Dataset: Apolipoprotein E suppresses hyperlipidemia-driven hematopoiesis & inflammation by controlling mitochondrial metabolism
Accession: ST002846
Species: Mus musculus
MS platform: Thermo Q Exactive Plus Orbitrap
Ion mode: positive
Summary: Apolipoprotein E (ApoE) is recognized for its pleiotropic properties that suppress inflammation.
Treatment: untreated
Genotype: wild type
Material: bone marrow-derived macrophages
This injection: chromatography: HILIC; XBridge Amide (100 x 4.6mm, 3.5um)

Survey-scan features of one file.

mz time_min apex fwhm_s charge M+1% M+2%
432.9796 10.65 9.6e5 33 - - -
478.0261 10.65 8.6e5 16 - - -
724.0332 10.65 4.6e5 15 - - -
806.0354 10.65 4.5e5 16 - - -
266.9552 10.65 3.2e5 21 - - -
282.0435 10.65 3.2e5 31 - - -
123.9715 10.65 2.3e5 20 - - -
62.4864 10.65 1.8e5 24 - - -
721.5183 10.68 4.6e5 42 - - -
156.0768 10.68 4.1e5 23 - - -
66.4451 10.68 2.6e5 54 - - -
75.5554 10.68 1.7e5 29 - - -
105.0458 10.71 8.3e5 52 - - -
350.9723 10.71 6.8e5 47 - - -
268.8427 10.71 6.8e5 106 - - -
813.9972 10.71 5.5e5 28 - - -
432.9647 10.71 5.5e5 153 - - -
626.9855 10.71 5.3e5 29 - - -
518.0153 10.71 5.0e5 18 - - -
364.0465 10.71 3.2e5 20 - - -
573.9916 10.71 2.3e5 15 - - -
106.0486 10.71 2.2e5 11 - - -
351.0302 10.74 5.4e5 49 - - -
160.1332 10.74 5.2e5 13 - - -
872.4927 10.74 5.2e5 36 - - -
596.9601 10.74 4.8e5 18 - - -
500.9916 10.74 3.9e5 46 - - -
64.0211 10.74 3.6e5 21 - - -
392.0277 10.74 2.7e5 42 - - -
75.5563 10.74 2.6e5 42 - - -
104.9636 10.74 1.9e5 39 - - -
409.9627 10.74 1.9e5 11 - - -
84.6673 10.74 1.7e5 26 - - -
70.8888 10.74 1.5e5 20 - - -
216.0630 10.76 1.3e6 15 - - -
885.0208 10.76 7.0e5 29 - - -
764.0223 10.76 4.2e5 33 - - -
105.0217 10.76 2.6e5 28 - - -
381.0120 10.76 2.5e5 34 - - -
269.4597 10.76 2.1e5 15 - - -
105.1048 10.76 2.1e5 15 - - -
831.9926 10.79 4.5e5 47 - - -
62.9819 10.79 2.4e5 28 - - -
551.3319 10.79 2.2e5 16 - - -
64.0218 10.82 4.9e5 28 - - -
715.5278 10.82 3.0e5 10 - - -
756.5295 10.82 2.6e5 11 - - -
105.0696 10.82 1.8e5 18 - - -
342.0299 10.85 1.8e6 16 - - -
708.4881 10.85 9.5e5 47 - - -
568.4910 10.85 7.1e5 16 - - -
752.0425 10.85 6.5e5 15 - - -
838.5313 10.85 4.7e5 15 - - -
679.0355 10.85 4.6e5 16 - - -
834.0459 10.85 4.3e5 15 - - -
598.9903 10.85 3.2e5 47 - - -
539.9726 10.85 2.4e5 20 - - -
187.0658 10.85 2.3e5 20 - - -
128.0705 10.85 2.3e5 23 - - -
64.0290 10.85 1.5e5 10 - - -
506.0361 10.87 1.4e6 16 - - -
588.0390 10.87 1.0e6 16 - - -
585.4847 10.87 9.9e5 33 - - -
784.9760 10.87 9.2e5 49 - - -
749.4886 10.87 8.2e5 33 - - -
269.0221 10.87 6.7e5 51 - - -
268.9705 10.87 4.7e5 34 - - -
573.9686 10.87 2.0e5 11 - - -
884.5212 10.90 1.7e6 28 - - -
351.0237 10.90 1.6e6 156 - - -
667.4868 10.90 1.0e6 42 - - -
670.0419 10.90 9.3e5 15 - - -
351.0193 10.90 9.3e5 98 - - -
187.0871 10.90 8.1e5 64 - - -
64.0342 10.90 6.6e5 44 - - -
515.0386 10.90 6.4e5 52 - - -
269.1578 10.90 6.3e5 42 - - -
679.0711 10.90 4.1e5 20 - - -
351.2378 10.90 3.4e5 42 - - -
582.9946 10.90 2.8e5 21 - - -
80.0003 10.90 1.7e5 11 - - -
608.9908 10.93 1.2e6 31 2 39 -
649.9916 10.93 1.2e6 28 - - -
690.9922 10.93 1.1e6 42 - - -
702.9733 10.93 1.0e6 49 - - -
871.9926 10.93 8.8e5 37 - - -
105.0309 10.93 6.6e5 42 - - -
831.4924 10.93 6.6e5 31 - - -
854.9975 10.93 4.1e5 38 2 75 -
251.0327 10.93 2.2e5 23 - - -
63.9625 10.93 1.9e5 16 - - -
89.1115 10.93 1.4e5 13 - - -
567.9893 10.95 1.7e6 47 - - -
526.9882 10.95 1.7e6 46 1 13 -
626.4858 10.95 8.1e5 33 - - -
866.9788 10.95 6.6e5 47 - - -
269.0463 10.95 5.6e5 34 - - -
527.4899 10.95 4.6e5 42 2 47 -
105.0044 10.98 5.6e5 34 - - -
682.0195 10.98 4.4e5 24 - - -
79.0291 10.98 2.5e5 18 - - -
105.0542 10.98 2.4e5 34 - - -
433.3281 10.98 2.4e5 31 - - -
104.9637 10.98 2.0e5 18 - - -
76.4792 10.98 1.4e5 28 - - -
748.9880 11.01 1.8e6 46 - - -
772.9947 11.01 8.4e5 31 - - -
186.9654 11.01 7.3e5 26 - - -
268.9469 11.01 7.1e5 36 - - -
514.9674 11.01 7.1e5 31 - - -
597.0597 11.01 5.9e5 52 - - -
433.0437 11.01 4.3e5 36 - - -
544.9836 11.01 3.7e5 47 - - -
851.0038 11.01 3.3e5 26 - - -
350.9259 11.01 3.2e5 29 - - -
64.0224 11.01 2.9e5 26 - - -
858.9905 11.01 2.4e5 42 - - -
149.2512 11.01 1.9e5 145 - - -
101.0711 11.01 1.6e5 13 - - -
538.9689 11.04 1.4e6 49 - - -
620.9707 11.04 1.3e6 47 - - -
815.5217 11.04 1.3e6 13 - - -
432.9733 11.04 1.2e6 156 - - -
721.0172 11.04 1.1e6 34 - - -
731.9941 11.04 1.0e6 29 2 44 -
456.9656 11.04 9.2e5 47 - - -
790.4914 11.04 7.4e5 31 - - -
434.9845 11.04 3.7e5 51 - - -
331.1114 11.04 3.4e5 7 - - -
485.9868 11.04 3.2e5 24 - - -
105.0056 11.04 3.2e5 21 - - -
733.5195 11.06 1.3e6 13 - - -
186.9027 11.06 7.3e5 28 - - -
104.9537 11.06 6.0e5 46 - - -
734.0200 11.06 4.7e5 13 - - -
474.0060 11.06 4.4e5 13 - - -
233.0511 11.06 3.8e5 11 - - -
269.0518 11.06 3.7e5 33 - - -
680.5160 11.06 2.8e5 41 - - -
870.0290 11.09 1.4e6 13 1 29 -
774.5209 11.09 1.1e6 13 2 52 -
610.5146 11.09 8.2e5 13 - - -
268.8381 11.09 6.5e5 29 - - -
64.0217 11.09 5.5e5 23 - - -
146.0128 11.09 5.1e5 26 - - -
104.9799 11.09 4.9e5 31 - - -
255.0333 11.09 3.5e5 10 - - -
721.4909 11.09 3.1e5 8 - - -
123.0028 11.09 2.3e5 39 - - -
692.5183 11.12 1.8e6 10 - - -
651.5165 11.12 1.8e6 13 - - -
856.5234 11.12 1.2e6 15 - - -
135.0028 11.12 9.4e5 43 - - -
816.0229 11.12 7.2e5 16 - - -
652.0180 11.12 6.5e5 10 - - -
857.0248 11.12 5.4e5 11 - - -
274.0274 11.12 5.0e5 11 - - -
569.5135 11.12 4.9e5 13 - - -
846.0241 11.12 3.8e5 42 - - -
105.0470 11.12 3.6e5 23 - - -
816.5244 11.12 3.2e5 7 - - -
528.5129 11.12 3.1e5 10 - - -
680.4904 11.12 2.7e5 11 - - -
90.9767 11.14 2.5e5 70 - - -
187.0098 11.17 5.6e5 44 - - -
146.0254 11.17 5.2e5 20 - - -
351.2382 11.17 2.6e5 18 - - -
62.4864 11.17 1.9e5 34 - - -
105.0392 11.20 7.8e5 21 - - -
63.9980 11.20 4.8e5 18 - - -
148.0230 11.20 4.8e5 152 - - -
830.9912 11.23 1.2e6 47 - - -
105.0460 11.23 8.4e5 26 - - -
679.0711 11.23 3.4e5 8 - - -
682.0195 11.23 3.1e5 13 - - -
350.7630 11.23 2.8e5 29 - - -
82.0263 11.25 1.8e6 158 - - -
187.0878 11.25 7.9e5 25 - - -
813.9971 11.25 5.7e5 8 - - -
186.9056 11.25 4.6e5 18 - - -
409.1619 11.25 4.1e5 49 - - -
650.4932 11.25 3.4e5 29 - - -
187.0138 11.25 3.4e5 31 - - -
245.9578 11.25 3.1e5 16 - - -
186.9698 11.25 2.6e5 13 - - -
750.4896 11.25 1.8e5 15 - - -
269.1571 11.28 6.3e5 16 - - -
354.0088 11.28 5.4e5 51 - - -
691.4937 11.28 3.7e5 46 - - -
531.9849 11.28 3.0e5 10 - - -
64.0180 11.31 1.5e6 25 - - -
767.5125 11.31 6.9e5 8 - - -
685.5096 11.31 5.5e5 10 - - -
667.9883 11.31 5.3e5 7 - - -
146.0135 11.31 5.3e5 21 - - -
269.1536 11.31 5.0e5 23 - - -
268.9705 11.31 4.3e5 8 - - -
228.9834 11.31 4.0e5 57 - - -
449.9817 11.31 3.9e5 10 - - -
104.9886 11.33 1.8e6 8 - - -
774.0099 11.33 1.6e6 8 - - -
856.0121 11.33 1.1e6 8 - - -
516.9871 11.33 9.6e5 47 - - -
364.9808 11.33 8.1e5 10 - - -
644.5089 11.33 7.0e5 7 - - -
105.0311 11.33 6.4e5 13 - - -
285.9758 11.33 5.9e5 30 - - -
556.9944 11.33 5.2e5 15 - - -
104.9546 11.33 4.3e5 20 - - -
253.0250 11.33 4.0e5 5 - - -
104.9812 11.33 3.8e5 18 - - -
171.0214 11.33 3.4e5 5 - - -
367.9784 11.33 3.3e5 33 - - -
368.9731 11.33 2.7e5 20 - - -
200.9747 11.36 1.8e6 10 - - -
282.9777 11.36 1.2e6 11 - - -
446.9845 11.36 5.2e5 10 - - -
528.9873 11.36 4.5e5 8 - - -
260.9963 11.36 3.3e5 5 - - -
104.9998 11.36 2.9e5 11 - - -
285.0557 11.36 2.9e5 10 - - -
162.0502 11.36 1.8e5 15 - - -
225.0346 11.36 1.7e5 7 - - -
623.0004 11.39 4.9e5 8 - - -
377.9761 11.39 1.7e5 8 - - -
551.9642 11.39 1.5e5 12 - - -
84.0444 11.39 1.0e5 89 - - -
105.0812 11.39 8.0e4 32 - - -
148.0604 11.42 1.5e6 23 - - -
376.9916 11.42 1.5e6 8 - - -
219.0353 11.42 1.5e6 10 - - -
458.9950 11.42 1.1e6 8 - - -
193.9826 11.42 9.1e5 10 - - -
540.9981 11.42 7.7e5 8 - - -
215.9646 11.42 5.6e5 10 - - -
257.9492 11.42 5.5e5 12 - - -
297.9677 11.42 4.1e5 12 - - -
241.0173 11.42 4.0e5 12 - - -
355.9938 11.42 3.2e5 7 - - -
334.0121 11.42 3.0e5 7 - - -
421.9549 11.42 2.9e5 10 - - -
447.9786 11.42 2.8e5 10 - - -
379.9703 11.42 2.4e5 12 - - -
532.0109 11.42 2.3e5 7 - - -
503.9587 11.42 2.3e5 8 - - -
88.0393 11.42 1.9e5 10 - - -
365.9755 11.42 1.8e5 8 - - -
237.9643 11.42 1.8e5 13 - - -
150.0139 11.42 1.7e5 30 - - -
369.0256 11.42 1.5e5 7 - - -
349.1831 11.42 1.3e5 69 - - -
341.9490 11.42 1.2e5 7 - - -
635.9947 11.42 1.1e5 7 - - -
364.0464 11.42 1.0e5 12 - - -
147.0845 11.42 8.9e4 52 - - -
439.0990 11.44 5.6e5 10 - - -
235.9673 11.44 5.2e5 12 - - -
239.9830 11.44 5.1e5 10 - - -
321.9858 11.44 3.3e5 10 - - -
274.0899 11.44 2.0e5 13 - - -
528.1979 11.44 1.1e5 10 - - -
400.0976 11.47 7.3e5 12 - - -
417.1173 11.47 6.6e5 10 - - -
422.0798 11.47 4.3e5 13 - - -
461.0811 11.47 3.2e5 10 - - -
274.0689 11.47 2.4e5 10 - - -
402.0976 11.47 2.4e5 15 - - -
259.9465 11.47 2.2e5 10 - - -
304.0612 11.47 2.1e5 12 - - -
458.0620 11.47 2.0e5 13 - - -
483.0631 11.47 1.9e5 10 - - -
318.0324 11.47 1.6e5 8 - - -
504.0834 11.47 1.3e5 12 - - -
136.0484 11.47 1.2e5 15 - - -
287.0087 11.47 1.1e5 30 - - -
272.0176 11.47 9.9e4 25 - - -
234.0975 11.47 9.2e4 22 - - -
332.0950 11.50 1.7e6 12 1 10 -
280.0920 11.50 1.2e6 17 - - -
354.0769 11.50 1.0e6 13 1 17 -
359.1242 11.50 9.6e5 17 - - -
378.1157 11.50 9.6e5 12 1 13 -
252.1079 11.50 6.1e5 15 - - -
162.0760 11.50 4.6e5 12 - - -
376.0588 11.50 4.3e5 12 - - -
430.1613 11.50 2.9e5 17 - - -
375.0981 11.50 2.8e5 17 - - -
330.0976 11.50 2.3e5 17 - - -
296.0508 11.50 2.0e5 10 - - -
292.1023 11.50 1.9e5 12 - - -
349.0743 11.50 1.9e5 22 - - -
266.1241 11.50 1.8e5 10 - - -
209.0032 11.50 1.7e5 15 - - -
329.0072 11.50 1.5e5 23 - - -
540.0655 11.50 1.4e5 13 - - -
289.0712 11.50 1.3e5 12 - - -
281.0482 11.50 1.0e5 10 - - -
282.0560 11.50 9.8e4 22 - - -
446.1349 11.50 9.5e4 12 - - -
375.9658 11.50 9.2e4 17 - - -
132.9872 11.50 8.7e4 25 - - -
106.0456 11.53 1.6e6 35 - - -
386.1238 11.53 5.7e5 17 1 27 -
191.0401 11.53 3.1e5 25 - - -
315.0870 11.53 3.1e5 18 - - -
331.0608 11.53 1.6e5 17 - - -
444.0979 11.53 1.1e5 13 - - -
260.0746 11.53 9.5e4 23 - - -
393.2094 11.53 8.0e4 64 - - -
160.0344 11.53 7.5e4 18 - - -
362.0950 11.55 4.6e5 15 - - -
122.9644 11.55 3.5e5 71 - - -
222.0737 11.55 1.9e5 13 - - -
316.0821 11.55 1.5e5 17 - - -
298.1009 11.55 1.1e5 10 - - -
230.9853 11.55 9.7e4 8 - - -
425.1358 11.55 8.7e4 30 - - -
215.1005 11.55 8.2e4 27 - - -
265.1162 11.58 1.4e6 18 - - -
251.0323 11.58 5.2e5 31 - - -
288.0873 11.58 5.0e5 20 - - -
106.9715 11.58 3.7e5 52 - - -
104.1071 11.58 3.6e5 22 - - -
334.1372 11.58 2.4e5 17 - - -
238.0922 11.58 2.4e5 33 - - -
296.0650 11.58 2.1e5 18 - - -
457.1614 11.58 2.0e5 17 - - -
146.0249 11.58 1.8e5 15 - - -
302.1032 11.58 1.7e5 17 - - -
67.0418 11.58 1.5e5 164 - - -
276.1192 11.58 1.4e5 13 - - -
278.0996 11.58 1.4e5 22 - - -
151.0841 11.58 1.3e5 13 - - -
344.1132 11.58 1.3e5 17 - - -
360.1266 11.58 1.3e5 15 - - -
250.9495 11.58 1.3e5 23 - - -
508.9907 11.58 1.2e5 25 - - -
64.0218 11.58 1.2e5 13 - - -
187.0123 11.58 9.7e4 15 - - -
424.9341 11.58 9.6e4 17 - - -
410.9396 11.58 9.2e4 12 - - -
246.9334 11.58 9.2e4 20 - - -
407.1896 11.58 8.3e4 10 - - -
501.1988 11.58 8.2e4 13 - - -
590.9924 11.58 7.0e4 13 - - -
292.1267 11.58 6.5e4 12 - - -
281.0897 11.61 6.8e5 23 1 11 -
270.9776 11.61 6.0e5 36 - - -
204.9675 11.61 4.7e5 52 - - -
144.9275 11.61 4.6e5 44 - - -
194.0787 11.61 4.4e5 52 - - -
336.1527 11.61 2.0e5 15 - - -
268.9154 11.61 1.6e5 23 - - -
187.0886 11.61 1.4e5 22 - - -
300.9694 11.61 1.2e5 7 - - -
210.0525 11.61 1.1e5 32 - - -
262.9254 11.61 1.0e5 23 - - -
350.9179 11.61 8.7e4 17 - - -
268.1885 11.61 8.0e4 27 - - -
344.9844 11.64 4.4e5 26 - - -
262.9817 11.64 4.2e5 47 - - -
218.9432 11.64 3.1e5 62 - - -
247.0041 11.64 2.8e5 23 - - -
426.9873 11.64 2.6e5 23 - - -
260.9282 11.64 2.6e5 31 - - -
405.2099 11.64 2.2e5 177 - - -
105.0310 11.64 1.6e5 20 - - -
161.9929 11.64 1.5e5 52 - - -
342.9308 11.64 1.1e5 28 - - -
98.9187 11.64 1.1e5 59 - - -
304.0078 11.64 9.0e4 17 - - -
220.9096 11.64 7.4e4 29 - - -
204.9406 11.64 6.2e4 30 - - -
271.0901 11.66 7.5e5 12 1 10 -
293.0720 11.66 7.3e5 10 1 20 -
315.0537 11.66 4.4e5 10 - - -
242.9618 11.66 2.7e5 22 - - -
300.9462 11.66 1.9e5 28 - - -
397.0567 11.66 1.8e5 10 - - -
202.9435 11.66 1.6e5 23 - - -
266.1190 11.66 1.2e5 28 - - -
390.9365 11.66 1.1e5 18 - - -
210.9565 11.66 1.1e5 25 - - -
180.9785 11.66 9.7e4 61 - - -
186.9593 11.66 8.6e4 10 - - -
122.9455 11.66 7.2e4 53 - - -
311.0533 11.66 6.8e4 32 - - -
282.0350 11.69 5.6e5 10 - - -
304.0167 11.69 3.4e5 12 - - -
392.0340 11.69 2.4e5 15 - - -
308.9334 11.69 2.2e5 27 - - -
123.9715 11.69 1.6e5 32 - - -
325.9987 11.69 1.6e5 10 - - -
330.0730 11.69 1.1e5 44 - - -
211.2731 11.69 1.1e5 52 - - -
84.0574 11.69 8.0e4 22 - - -
296.0719 11.69 7.6e4 10 - - -
260.0531 11.72 8.4e5 10 - - -
348.0701 11.72 7.8e5 15 - - -
62.9820 11.72 4.7e5 50 - - -
